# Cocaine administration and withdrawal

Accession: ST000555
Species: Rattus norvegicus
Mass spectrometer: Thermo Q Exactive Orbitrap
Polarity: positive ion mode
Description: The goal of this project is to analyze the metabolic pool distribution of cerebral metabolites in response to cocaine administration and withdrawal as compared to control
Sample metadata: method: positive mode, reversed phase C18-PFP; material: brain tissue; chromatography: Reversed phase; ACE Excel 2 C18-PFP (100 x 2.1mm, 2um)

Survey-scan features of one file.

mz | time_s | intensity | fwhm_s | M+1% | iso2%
397.4 | 351 | 2.9e4 | 3 | - | -
684.2 | 351 | 2.7e4 | 3 | - | -
911.4 | 351 | 2.7e4 | 5 | 83 | -
409.2 | 351 | 2.6e4 | 3 | - | -
416.7 | 352 | 7.5e4 | 3 | - | -
693.4 | 352 | 2.9e4 | 5 | - | -
610.3 | 353 | 6.5e4 | 12 | - | -
620.5 | 353 | 4.5e4 | 3 | - | -
603.4 | 353 | 4.1e4 | 2 | - | -
900.5 | 353 | 4.1e4 | 5 | - | -
618.4 | 353 | 3.1e4 | 2 | - | -
647.4 | 353 | 3.1e4 | 6 | - | -
885.1 | 353 | 2.7e4 | 4 | - | -
369.4 | 353 | 8.6e4 | 5 | - | -
609.4 | 353 | 8.1e4 | 10 | - | -
160.4 | 353 | 5.3e4 | 14 | - | -
716.3 | 353 | 5.0e4 | 4 | 61 | -
613.7 | 353 | 4.8e4 | 3 | - | -
407.5 | 353 | 4.6e4 | 2 | - | -
591.4 | 353 | 3.9e4 | 6 | - | -
491.6 | 353 | 3.9e4 | 4 | - | -
390.4 | 353 | 3.5e4 | 5 | - | -
855.7 | 353 | 3.4e4 | 5 | - | -
623.4 | 353 | 3.1e4 | 5 | 57 | -
780.5 | 353 | 2.9e4 | 2 | 55 | -
504.5 | 353 | 2.5e4 | 4 | - | -
368.3 | 354 | 2.5e4 | 3 | - | -
393.4 | 354 | 7.8e4 | 3 | 42 | -
387.4 | 354 | 5.2e4 | 4 | - | -
751.1 | 354 | 3.7e4 | 2 | - | -
762.8 | 354 | 3.5e4 | 2 | - | -
740.9 | 354 | 3.2e4 | 3 | - | -
375.5 | 355 | 1.1e5 | 2 | - | -
359.3 | 355 | 1.0e5 | 2 | - | -
95.8 | 355 | 4.5e4 | 3 | - | -
632.3 | 355 | 4.3e4 | 4 | - | -
193.1 | 355 | 2.9e4 | 17 | - | -
288.2 | 355 | 3.2e4 | 11 | - | -
256.8 | 358 | 6.4e4 | 3 | - | -
282.7 | 358 | 3.9e4 | 6 | - | -
433.1 | 358 | 2.6e4 | 4 | - | -
882.5 | 358 | 6.8e4 | 2 | 47 | -
453.4 | 359 | 1.1e5 | 3 | - | -
96.1 | 359 | 9.9e4 | 2 | - | -
484.1 | 359 | 3.0e4 | 5 | - | -
185.2 | 359 | 1.0e5 | 8 | - | -
408.6 | 359 | 5.6e4 | 5 | - | -
891.0 | 359 | 5.5e4 | 3 | - | -
828.5 | 359 | 5.0e4 | 3 | - | -
799.6 | 359 | 4.7e4 | 3 | - | -
459.2 | 359 | 4.7e4 | 4 | - | -
440.3 | 359 | 4.5e4 | 5 | - | -
864.7 | 359 | 3.8e4 | 4 | - | -
681.9 | 359 | 3.7e4 | 3 | - | -
795.3 | 359 | 3.4e4 | 3 | - | -
798.2 | 359 | 3.4e4 | 3 | - | -
830.7 | 359 | 3.4e4 | 5 | - | -
825.6 | 359 | 3.2e4 | 3 | - | -
682.8 | 359 | 3.1e4 | 3 | - | -
957.1 | 359 | 2.8e4 | 3 | - | -
948.6 | 359 | 7.7e4 | 2 | 43 | -
153.2 | 359 | 7.1e4 | 2 | - | -
439.8 | 359 | 6.3e4 | 7 | - | -
827.9 | 359 | 6.3e4 | 3 | 53 | -
439.2 | 359 | 6.2e4 | 3 | - | -
888.9 | 359 | 5.9e4 | 3 | - | -
930.3 | 359 | 5.7e4 | 3 | - | -
591.2 | 359 | 5.3e4 | 3 | - | -
886.4 | 359 | 5.1e4 | 3 | - | -
881.8 | 359 | 4.8e4 | 5 | - | -
686.6 | 359 | 4.5e4 | 3 | - | -
742.5 | 359 | 4.3e4 | 3 | 76 | -
673.7 | 359 | 4.3e4 | 5 | - | -
612.4 | 359 | 3.8e4 | 3 | - | -
696.3 | 359 | 3.6e4 | 4 | - | -
866.6 | 359 | 3.5e4 | 2 | - | -
720.1 | 359 | 3.2e4 | 3 | 55 | -
916.5 | 359 | 3.2e4 | 2 | - | -
529.8 | 359 | 3.1e4 | 6 | - | -
790.3 | 359 | 3.0e4 | 4 | - | -
963.0 | 359 | 2.9e4 | 3 | - | -
648.7 | 359 | 2.9e4 | 3 | - | -
928.8 | 359 | 2.9e4 | 3 | - | -
927.6 | 359 | 2.9e4 | 2 | - | -
468.1 | 359 | 2.8e4 | 3 | - | -
943.3 | 359 | 2.7e4 | 3 | - | -
744.5 | 359 | 2.7e4 | 3 | - | -
763.9 | 359 | 2.6e4 | 3 | 49 | -
572.1 | 359 | 2.6e4 | 3 | - | -
680.1 | 359 | 2.5e4 | 5 | - | -
428.3 | 360 | 1.1e5 | 2 | - | -
884.1 | 360 | 1.1e5 | 3 | - | -
627.1 | 360 | 9.9e4 | 2 | 21 | -
410.1 | 360 | 9.6e4 | 5 | - | -
428.9 | 360 | 9.6e4 | 2 | - | -
800.6 | 360 | 8.7e4 | 3 | - | -
694.5 | 360 | 8.2e4 | 2 | 48 | -
934.1 | 360 | 7.6e4 | 3 | 60 | -
688.9 | 360 | 6.0e4 | 4 | - | -
883.1 | 360 | 5.7e4 | 1 | - | -
674.2 | 360 | 5.3e4 | 3 | 63 | -
933.1 | 360 | 5.3e4 | 2 | - | -
510.3 | 360 | 4.6e4 | 5 | - | -
741.9 | 360 | 4.5e4 | 4 | - | -
634.4 | 360 | 3.9e4 | 3 | 58 | -
905.9 | 360 | 3.8e4 | 3 | - | -
530.5 | 360 | 3.6e4 | 3 | - | -
534.2 | 360 | 3.4e4 | 4 | - | -
877.6 | 360 | 3.4e4 | 3 | - | -
710.3 | 360 | 3.3e4 | 5 | - | -
490.5 | 360 | 3.3e4 | 2 | - | -
423.0 | 360 | 3.0e4 | 2 | - | -
661.7 | 360 | 2.8e4 | 3 | - | -
684.4 | 360 | 2.8e4 | 2 | - | -
978.7 | 360 | 2.7e4 | 2 | - | -
645.9 | 360 | 2.5e4 | 3 | - | -
690.4 | 360 | 1.1e5 | 2 | 56 | -
689.6 | 360 | 9.3e4 | 3 | - | -
692.4 | 360 | 8.8e4 | 2 | - | -
687.3 | 360 | 8.8e4 | 3 | - | -
508.3 | 360 | 8.6e4 | 2 | 47 | -
693.6 | 360 | 7.8e4 | 2 | - | -
528.5 | 360 | 5.3e4 | 5 | - | -
537.1 | 360 | 5.3e4 | 3 | - | -
536.0 | 360 | 4.6e4 | 6 | - | -
881.3 | 360 | 3.8e4 | 3 | - | -
787.9 | 360 | 3.4e4 | 5 | 81 | -
456.1 | 360 | 3.2e4 | 5 | - | -
494.4 | 360 | 3.0e4 | 5 | - | -
786.7 | 360 | 2.9e4 | 3 | - | -
601.4 | 360 | 2.9e4 | 3 | - | -
781.7 | 360 | 2.8e4 | 2 | - | -
579.3 | 360 | 2.8e4 | 6 | - | -
974.3 | 360 | 2.7e4 | 4 | - | -
873.0 | 360 | 2.6e4 | 3 | - | -
784.7 | 360 | 2.5e4 | 5 | 73 | -
722.2 | 360 | 2.5e4 | 4 | 70 | -
691.3 | 361 | 4.7e4 | 3 | - | -
532.5 | 361 | 4.6e4 | 2 | - | -
699.1 | 361 | 2.7e4 | 3 | - | -
538.1 | 361 | 3.7e4 | 4 | - | -
562.0 | 361 | 2.7e4 | 4 | - | -
552.5 | 361 | 2.7e4 | 5 | - | -
533.1 | 361 | 2.5e4 | 5 | - | -
661.1 | 361 | 2.5e4 | 5 | 68 | -
392.8 | 361 | 5.4e4 | 2 | - | -
569.9 | 361 | 2.8e4 | 4 | - | -
244.1 | 361 | 2.7e4 | 11 | - | -
550.2 | 361 | 2.7e4 | 2 | - | -
274.7 | 362 | 1.1e5 | 4 | - | -
334.8 | 362 | 8.5e4 | 4 | 28 | -
300.3 | 362 | 7.5e4 | 14 | - | -
313.7 | 362 | 6.1e4 | 3 | - | -
424.6 | 362 | 4.2e4 | 2 | - | -
316.8 | 362 | 3.9e4 | 3 | - | -
357.2 | 362 | 3.9e4 | 2 | - | -
272.2 | 362 | 3.5e4 | 4 | - | -
303.9 | 362 | 3.2e4 | 3 | - | -
438.0 | 362 | 3.0e4 | 5 | - | -
422.5 | 362 | 2.7e4 | 3 | - | -
382.9 | 362 | 2.6e4 | 8 | - | -
262.7 | 362 | 1.0e5 | 3 | - | -
287.9 | 362 | 8.9e4 | 3 | - | -
251.1 | 362 | 7.7e4 | 18 | - | -
242.9 | 362 | 7.2e4 | 5 | - | -
270.9 | 362 | 5.1e4 | 7 | - | -
566.3 | 362 | 4.1e4 | 3 | - | -
430.2 | 362 | 3.7e4 | 4 | - | -
564.2 | 362 | 3.7e4 | 5 | - | -
286.9 | 362 | 3.6e4 | 3 | - | -
358.4 | 362 | 3.4e4 | 4 | - | -
356.4 | 362 | 3.4e4 | 3 | - | -
420.4 | 362 | 3.1e4 | 3 | - | -
317.8 | 362 | 3.1e4 | 4 | - | -
315.9 | 362 | 3.0e4 | 6 | - | -
233.1 | 362 | 2.9e4 | 25 | - | -
249.1 | 362 | 2.8e4 | 10 | - | -
289.9 | 362 | 2.7e4 | 6 | - | -
230.9 | 362 | 2.7e4 | 3 | - | -
554.2 | 362 | 2.6e4 | 5 | - | -
274.0 | 363 | 6.3e4 | 2 | - | -
203.0 | 363 | 5.3e4 | 9 | - | -
260.8 | 363 | 4.4e4 | 4 | - | -
262.0 | 363 | 4.2e4 | 5 | - | -
391.0 | 363 | 3.6e4 | 6 | - | -
298.1 | 363 | 3.6e4 | 2 | - | -
287.2 | 363 | 3.5e4 | 6 | - | -
311.8 | 363 | 2.8e4 | 5 | - | -
294.1 | 363 | 2.8e4 | 3 | - | -
432.3 | 363 | 2.7e4 | 11 | - | -
582.3 | 363 | 2.7e4 | 6 | - | -
568.4 | 363 | 2.6e4 | 6 | - | -
576.4 | 363 | 2.5e4 | 5 | - | -
312.9 | 363 | 4.7e4 | 5 | - | -
273.0 | 363 | 4.1e4 | 6 | - | -
302.7 | 363 | 3.5e4 | 5 | - | -
322.8 | 363 | 3.1e4 | 6 | - | -
385.0 | 363 | 2.9e4 | 8 | - | -
531.3 | 363 | 2.8e4 | 6 | - | -
314.7 | 363 | 7.4e4 | 3 | - | -
411.4 | 363 | 4.1e4 | 4 | - | -
281.3 | 363 | 3.3e4 | 5 | - | -
279.2 | 363 | 3.2e4 | 10 | - | -
564.5 | 363 | 2.9e4 | 4 | - | -
824.4 | 363 | 2.7e4 | 15 | - | -
610.3 | 364 | 9.4e4 | 14 | - | -
607.5 | 364 | 4.9e4 | 4 | - | -
318.7 | 364 | 3.9e4 | 4 | - | -
104.3 | 364 | 5.9e4 | 4 | - | -
486.2 | 364 | 3.4e4 | 3 | 51 | -
232.1 | 364 | 3.3e4 | 16 | - | -
319.9 | 364 | 2.7e4 | 12 | - | -
228.2 | 364 | 2.7e4 | 5 | - | -
409.0 | 365 | 1.1e5 | 2 | - | -
314.1 | 365 | 6.8e4 | 10 | - | -
426.0 | 365 | 2.7e4 | 6 | - | -
728.3 | 366 | 3.1e4 | 5 | - | -
95.8 | 366 | 3.1e4 | 4 | - | -
494.0 | 366 | 2.7e4 | 4 | - | -
312.3 | 366 | 2.6e4 | 15 | - | -
641.4 | 367 | 5.2e4 | 8 | - | -
414.8 | 367 | 4.4e4 | 4 | - | -
414.1 | 367 | 3.7e4 | 7 | - | -
376.1 | 367 | 3.6e4 | 14 | - | -
632.4 | 367 | 3.1e4 | 4 | - | -
369.4 | 368 | 1.0e5 | 12 | - | -
899.5 | 368 | 8.0e4 | 13 | - | -
658.2 | 368 | 6.4e4 | 3 | 58 | -
412.9 | 368 | 6.3e4 | 4 | - | -
873.7 | 368 | 5.3e4 | 5 | - | -
611.3 | 368 | 5.2e4 | 5 | - | -
393.3 | 368 | 5.0e4 | 3 | - | -
886.5 | 368 | 4.2e4 | 3 | - | -
403.0 | 368 | 4.0e4 | 2 | - | -
419.0 | 368 | 3.9e4 | 5 | - | -
872.5 | 368 | 3.7e4 | 6 | - | -
897.8 | 368 | 3.5e4 | 4 | - | -
484.1 | 368 | 3.3e4 | 3 | 45 | -
661.4 | 368 | 3.2e4 | 2 | - | -
925.5 | 368 | 3.2e4 | 10 | - | -
192.1 | 368 | 3.1e4 | 29 | - | -
660.3 | 368 | 3.0e4 | 6 | - | -
605.4 | 368 | 3.0e4 | 20 | - | -
506.2 | 368 | 2.9e4 | 4 | - | -
494.5 | 368 | 2.9e4 | 3 | - | -
662.4 | 368 | 2.6e4 | 4 | - | -
729.3 | 368 | 2.6e4 | 4 | - | -
404.1 | 368 | 2.6e4 | 7 | - | -
888.5 | 368 | 2.5e4 | 8 | - | -
822.5 | 368 | 8.5e4 | 11 | 75 | -
642.1 | 368 | 8.2e4 | 10 | - | -
665.1 | 368 | 3.0e4 | 3 | - | -
657.6 | 368 | 3.0e4 | 3 | - | -
600.4 | 368 | 2.7e4 | 5 | - | -
489.3 | 368 | 2.6e4 | 5 | - | -
505.6 | 368 | 2.6e4 | 5 | - | -
881.6 | 368 | 2.5e4 | 12 | - | -
874.5 | 369 | 1.1e5 | 13 | 72 | -
96.1 | 369 | 7.9e4 | 3 | - | -
412.4 | 369 | 6.8e4 | 7 | - | -
234.0 | 369 | 5.4e4 | 23 | - | -
402.3 | 369 | 4.8e4 | 4 | - | -
606.3 | 369 | 3.9e4 | 12 | - | -
404.7 | 369 | 3.8e4 | 3 | - | -
592.4 | 369 | 3.2e4 | 11 | - | -
831.5 | 369 | 3.1e4 | 11 | - | -
598.3 | 369 | 3.1e4 | 5 | - | -
663.3 | 369 | 2.5e4 | 5 | - | -
532.1 | 369 | 7.7e4 | 4 | 42 | 22
669.1 | 369 | 6.7e4 | 13 | - | -
924.4 | 369 | 4.7e4 | 12 | - | -
370.4 | 369 | 4.3e4 | 13 | - | -
900.5 | 369 | 3.4e4 | 15 | 55 | -
577.4 | 369 | 2.7e4 | 7 | - | -
549.4 | 369 | 2.7e4 | 15 | - | -
887.5 | 369 | 2.5e4 | 9 | - | -
641.9 | 370 | 9.4e4 | 9 | - | -
338.4 | 370 | 9.5e4 | 2 | 33 | 17
667.3 | 370 | 3.6e4 | 14 | - | -
164.3 | 371 | 4.6e4 | 7 | - | -
254.3 | 371 | 4.4e4 | 4 | - | -
668.1 | 371 | 1.1e5 | 13 | - | -
254.8 | 371 | 7.5e4 | 17 | - | -
368.6 | 371 | 3.0e4 | 9 | - | -
847.8 | 371 | 8.9e4 | 5 | - | -
318.0 | 372 | 2.8e4 | 14 | - | -
423.0 | 373 | 5.6e4 | 4 | - | -
286.0 | 373 | 4.6e4 | 10 | - | -
299.1 | 373 | 4.3e4 | 7 | - | -
636.3 | 373 | 3.7e4 | 4 | - | -
596.4 | 373 | 3.3e4 | 8 | - | -
670.1 | 373 | 3.2e4 | 8 | - | -
626.3 | 373 | 2.5e4 | 8 | - | -
141.2 | 373 | 7.7e4 | 14 | - | -
643.1 | 373 | 4.5e4 | 14 | 46 | -
602.4 | 373 | 3.8e4 | 14 | - | -
218.1 | 373 | 3.7e4 | 20 | - | -
267.0 | 373 | 3.5e4 | 11 | - | -
537.5 | 373 | 3.2e4 | 2 | - | -
281.5 | 373 | 2.9e4 | 3 | - | -
212.1 | 374 | 3.7e4 | 4 | - | -
684.0 | 374 | 2.9e4 | 4 | - | -
277.9 | 374 | 2.6e4 | 13 | - | -
268.1 | 374 | 5.8e4 | 9 | - | -
700.2 | 374 | 5.4e4 | 3 | 65 | -
223.1 | 374 | 4.7e4 | 25 | - | -
266.0 | 374 | 3.4e4 | 9 | - | -
314.4 | 375 | 7.5e4 | 7 | - | -
297.2 | 375 | 3.4e4 | 8 | - | -
239.1 | 375 | 2.8e4 | 20 | - | -
279.0 | 375 | 4.4e4 | 15 | - | -
253.0 | 375 | 4.2e4 | 10 | - | -
281.0 | 375 | 4.1e4 | 9 | - | -
394.4 | 375 | 3.2e4 | 11 | - | -
284.9 | 375 | 3.1e4 | 11 | - | -
302.0 | 375 | 2.9e4 | 12 | - | -
306.0 | 375 | 2.9e4 | 12 | - | -
310.7 | 375 | 2.7e4 | 5 | - | -
200.8 | 376 | 1.2e5 | 20 | - | -
105.1 | 376 | 5.8e4 | 3 | - | -
318.7 | 376 | 5.5e4 | 5 | 33 | -
300.8 | 376 | 5.5e4 | 5 | - | -
332.9 | 376 | 4.7e4 | 2 | - | -
320.7 | 376 | 4.4e4 | 3 | - | -
219.0 | 376 | 3.4e4 | 5 | - | -
307.0 | 376 | 3.1e4 | 5 | - | -
384.1 | 376 | 2.8e4 | 3 | - | -
291.0 | 376 | 2.8e4 | 5 | - | -
276.9 | 376 | 2.8e4 | 9 | - | -
485.9 | 376 | 2.6e4 | 3 | - | -
235.1 | 376 | 2.5e4 | 11 | - | -
316.1 | 376 | 2.5e4 | 6 | - | -
172.2 | 376 | 1.1e5 | 5 | - | -
167.1 | 376 | 1.1e5 | 9 | - | -
174.1 | 376 | 8.8e4 | 4 | - | -
95.6 | 376 | 8.0e4 | 5 | - | -
210.9 | 376 | 5.6e4 | 32 | - | -
202.0 | 376 | 4.7e4 | 53 | - | -
334.0 | 376 | 2.8e4 | 8 | - | -
237.1 | 377 | 3.8e4 | 19 | - | -
216.2 | 377 | 3.8e4 | 10 | - | -
296.8 | 377 | 3.6e4 | 5 | - | -
308.0 | 377 | 2.9e4 | 3 | - | -
269.9 | 377 | 2.9e4 | 6 | - | -
311.0 | 377 | 2.8e4 | 11 | - | -
293.0 | 377 | 2.8e4 | 7 | - | -
229.1 | 377 | 2.7e4 | 3 | - | -
451.3 | 377 | 2.7e4 | 6 | - | -
427.7 | 377 | 2.6e4 | 2 | - | -
246.0 | 377 | 2.5e4 | 14 | - | -
286.8 | 377 | 3.9e4 | 7 | - | -
304.0 | 377 | 3.3e4 | 16 | - | -
203.8 | 377 | 3.1e4 | 2 | - | -
293.9 | 378 | 2.8e4 | 14 | - | -
220.1 | 378 | 3.9e4 | 16 | - | -
123.2 | 378 | 3.8e4 | 12 | - | -
221.1 | 378 | 3.0e4 | 16 | - | -
250.0 | 378 | 2.7e4 | 13 | - | -
212.0 | 378 | 5.4e4 | 4 | - | -
295.8 | 378 | 4.6e4 | 6 | - | -
308.9 | 378 | 2.9e4 | 11 | - | -
193.3 | 379 | 5.8e4 | 9 | - | -
297.8 | 379 | 3.2e4 | 6 | - | -
252.1 | 379 | 2.9e4 | 13 | - | -
280.0 | 379 | 2.8e4 | 10 | - | -
259.9 | 379 | 2.7e4 | 7 | - | -
164.2 | 379 | 1.2e5 | 17 | - | -
295.0 | 379 | 6.7e4 | 6 | - | -
200.1 | 380 | 5.5e4 | 6 | - | -
138.5 | 380 | 2.6e4 | 3 | - | -
309.8 | 380 | 2.6e4 | 14 | - | -
194.0 | 380 | 1.2e5 | 14 | - | -
128.2 | 380 | 4.0e4 | 21 | - | -
204.1 | 380 | 3.5e4 | 22 | - | -
275.9 | 380 | 2.6e4 | 25 | - | -
224.0 | 381 | 4.4e4 | 36 | - | -
281.7 | 381 | 3.0e4 | 4 | - | -
95.6 | 387 | 6.9e4 | 7 | - | -
209.2 | 404 | 4.2e4 | 2 | - | -
209.1 | 409 | 2.9e4 | 6 | - | -
